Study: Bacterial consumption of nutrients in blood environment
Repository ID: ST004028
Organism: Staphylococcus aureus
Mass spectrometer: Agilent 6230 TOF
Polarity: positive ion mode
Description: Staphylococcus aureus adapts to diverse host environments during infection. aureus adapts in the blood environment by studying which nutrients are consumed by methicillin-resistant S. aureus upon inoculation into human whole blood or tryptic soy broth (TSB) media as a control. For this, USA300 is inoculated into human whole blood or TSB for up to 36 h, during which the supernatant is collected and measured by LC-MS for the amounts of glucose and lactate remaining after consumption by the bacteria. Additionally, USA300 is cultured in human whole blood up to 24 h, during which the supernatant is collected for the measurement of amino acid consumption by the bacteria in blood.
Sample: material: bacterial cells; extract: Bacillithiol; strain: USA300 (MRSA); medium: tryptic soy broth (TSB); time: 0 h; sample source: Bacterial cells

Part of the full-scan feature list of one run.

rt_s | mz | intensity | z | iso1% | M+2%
418 | 703.871 | 7.0e3 | - | - | -
421 | 115.086 | 2.3e4 | - | - | -
421 | 132.101 | 1.9e4 | - | - | -
423 | 940.818 | 8.0e3 | - | - | -
424 | 1076.791 | 8.9e3 | - | - | -
425 | 974.811 | 3.4e4 | 1 | 18 | -
425 | 430.240 | 3.0e4 | - | - | -
425 | 1110.785 | 2.6e4 | 1 | 21 | -
425 | 267.982 | 2.3e4 | - | - | -
425 | 322.190 | 8.0e3 | - | - | -
426 | 566.209 | 1.5e4 | - | - | -
426 | 284.996 | 1.3e4 | - | - | -
426 | 431.922 | 9.5e3 | 1 | 31 | -
426 | 541.247 | 8.2e3 | - | - | -
427 | 532.216 | 2.2e4 | 2 | 46 | -
427 | 464.230 | 1.5e4 | 2 | 44 | -
427 | 396.242 | 1.5e4 | 2 | 46 | -
427 | 352.984 | 1.1e4 | - | - | -
428 | 905.456 | 1.1e4 | 1 | 48 | -
428 | 430.737 | 1.0e4 | 2 | 64 | -
429 | 335.970 | 2.2e4 | - | - | -
429 | 362.247 | 1.2e4 | - | - | -
430 | 1042.798 | 3.1e4 | - | - | -
430 | 907.830 | 7.2e3 | - | - | -
432 | 575.417 | 1.2e4 | - | - | -
433 | 241.021 | 1.7e4 | - | - | -
434 | 258.036 | 1.5e4 | - | - | -
434 | 413.319 | 1.1e4 | - | - | -
434 | 269.110 | 9.7e3 | - | - | -
434 | 363.935 | 7.2e3 | - | - | -
435 | 171.115 | 8.6e3 | - | - | -
435 | 160.035 | 7.4e3 | - | - | -
436 | 193.098 | 1.0e4 | - | - | -
437 | 839.845 | 7.6e3 | - | - | -
442 | 872.831 | 7.1e3 | - | - | -
444 | 322.193 | 8.0e3 | - | - | -
445 | 293.175 | 9.1e3 | - | - | -
445 | 1008.804 | 8.1e3 | - | - | -
446 | 293.170 | 7.2e3 | - | - | -
451 | 217.008 | 3.0e4 | - | - | -
